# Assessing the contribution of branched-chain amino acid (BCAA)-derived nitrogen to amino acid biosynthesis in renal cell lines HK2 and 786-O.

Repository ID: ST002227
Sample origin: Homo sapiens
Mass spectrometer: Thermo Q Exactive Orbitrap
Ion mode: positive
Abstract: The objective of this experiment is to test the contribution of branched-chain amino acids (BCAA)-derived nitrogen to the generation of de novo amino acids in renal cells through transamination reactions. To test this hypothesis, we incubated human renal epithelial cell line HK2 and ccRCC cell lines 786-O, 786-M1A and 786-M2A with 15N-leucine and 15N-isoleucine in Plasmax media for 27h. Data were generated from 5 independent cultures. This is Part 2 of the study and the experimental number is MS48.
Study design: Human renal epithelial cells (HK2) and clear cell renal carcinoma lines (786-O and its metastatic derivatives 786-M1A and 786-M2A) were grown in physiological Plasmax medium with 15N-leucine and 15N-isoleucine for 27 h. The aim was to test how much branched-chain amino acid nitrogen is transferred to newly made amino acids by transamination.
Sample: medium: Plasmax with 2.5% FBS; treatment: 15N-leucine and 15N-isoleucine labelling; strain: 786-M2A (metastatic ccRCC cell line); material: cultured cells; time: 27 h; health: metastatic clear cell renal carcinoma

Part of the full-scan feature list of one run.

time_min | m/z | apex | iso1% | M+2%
11.04 | 254.044 | 1.6e5 | - | -
11.04 | 243.278 | 8.5e4 | - | -
11.06 | 162.112 | 3.6e5 | - | -
11.06 | 192.032 | 2.8e5 | - | -
11.06 | 139.050 | 1.8e5 | - | -
11.06 | 350.325 | 1.6e5 | - | -
11.06 | 360.149 | 1.6e5 | - | -
11.06 | 391.160 | 1.2e5 | - | -
11.06 | 247.226 | 9.2e4 | - | -
11.06 | 210.169 | 8.9e4 | - | -
11.09 | 409.171 | 1.0e6 | 13 | -
11.09 | 245.149 | 1.7e5 | - | -
11.09 | 142.122 | 1.6e5 | - | -
11.09 | 242.157 | 1.5e5 | - | -
11.09 | 430.070 | 1.5e5 | - | -
11.09 | 412.112 | 1.4e5 | - | -
11.09 | 244.117 | 1.4e5 | - | -
11.09 | 300.200 | 1.3e5 | - | -
11.09 | 228.268 | 1.2e5 | - | -
11.09 | 132.065 | 1.2e5 | - | -
11.09 | 218.149 | 1.2e5 | - | -
11.09 | 126.136 | 9.2e4 | - | -
11.09 | 117.065 | 9.0e4 | - | -
11.09 | 556.440 | 8.9e4 | - | -
11.11 | 610.181 | 1.8e5 | - | -
11.11 | 363.186 | 1.4e5 | - | -
11.11 | 283.164 | 1.3e5 | - | -
11.11 | 343.122 | 9.7e4 | - | -
11.13 | 199.990 | 1.7e5 | - | -
11.13 | 538.161 | 1.2e5 | - | -
11.13 | 220.177 | 1.0e5 | - | -
11.13 | 614.481 | 8.7e4 | - | -
11.13 | 212.112 | 8.6e4 | - | -
11.13 | 143.039 | 8.5e4 | - | -
11.15 | 98.984 | 7.7e5 | - | -
11.15 | 158.081 | 2.3e5 | - | -
11.15 | 139.049 | 1.3e5 | - | -
11.15 | 173.092 | 1.1e5 | - | -
11.15 | 128.143 | 1.0e5 | - | -
11.15 | 112.069 | 1.0e5 | - | -
11.15 | 214.005 | 1.0e5 | - | -
11.17 | 365.104 | 8.2e5 | - | -
11.17 | 88.075 | 7.0e5 | - | -
11.17 | 576.191 | 5.4e5 | 25 | -
11.17 | 184.049 | 4.2e5 | - | -
11.17 | 212.065 | 1.6e5 | - | -
11.17 | 345.105 | 1.5e5 | - | -
11.17 | 199.144 | 1.4e5 | - | -
11.17 | 148.096 | 1.2e5 | - | -
11.17 | 447.159 | 1.2e5 | - | -
11.17 | 350.986 | 1.2e5 | - | -
11.17 | 129.077 | 1.1e5 | - | -
11.17 | 225.122 | 9.1e4 | - | -
11.19 | 468.388 | 1.4e5 | - | -
11.19 | 184.094 | 1.3e5 | - | -
11.19 | 125.090 | 1.3e5 | - | -
11.19 | 97.039 | 1.1e5 | - | -
11.19 | 239.982 | 9.0e4 | - | -
11.19 | 461.137 | 8.7e4 | - | -
11.19 | 117.091 | 8.3e4 | - | -
11.21 | 162.112 | 7.3e5 | - | -
11.21 | 280.091 | 6.1e5 | - | -
11.21 | 184.005 | 2.5e5 | - | -
11.21 | 134.081 | 1.4e5 | - | -
11.21 | 113.107 | 9.1e4 | - | -
11.23 | 156.041 | 9.9e5 | - | -
11.23 | 98.984 | 8.7e5 | - | -
11.23 | 185.070 | 6.5e5 | - | -
11.23 | 128.953 | 6.5e5 | - | -
11.23 | 184.046 | 6.2e5 | - | -
11.23 | 395.160 | 3.4e5 | - | -
11.23 | 184.143 | 2.4e5 | - | -
11.23 | 184.103 | 2.2e5 | - | -
11.23 | 568.182 | 1.8e5 | - | -
11.23 | 389.110 | 1.3e5 | - | -
11.23 | 234.038 | 1.1e5 | - | -
11.23 | 116.107 | 1.1e5 | - | -
11.23 | 111.044 | 9.1e4 | - | -
11.23 | 174.112 | 8.8e4 | - | -
11.25 | 184.098 | 6.1e5 | - | -
11.25 | 252.048 | 2.5e5 | - | -
11.25 | 405.198 | 2.4e5 | - | -
11.25 | 367.138 | 1.9e5 | - | -
11.25 | 366.107 | 1.5e5 | - | -
11.25 | 271.102 | 1.2e5 | - | -
11.25 | 170.096 | 1.1e5 | - | -
11.25 | 656.250 | 1.0e5 | - | -
11.27 | 184.084 | 4.3e5 | - | -
11.27 | 184.089 | 1.8e5 | - | -
11.27 | 204.086 | 1.4e5 | - | -
11.27 | 139.049 | 1.4e5 | - | -
11.27 | 86.096 | 1.4e5 | - | -
11.27 | 213.159 | 9.4e4 | - | -
11.29 | 417.141 | 6.6e5 | 15 | -
11.29 | 284.032 | 5.3e5 | - | -
11.29 | 124.999 | 3.7e5 | - | -
11.29 | 195.122 | 3.0e5 | - | -
11.29 | 537.164 | 2.4e5 | - | -
11.29 | 336.139 | 2.4e5 | - | -
11.29 | 340.027 | 2.4e5 | - | -
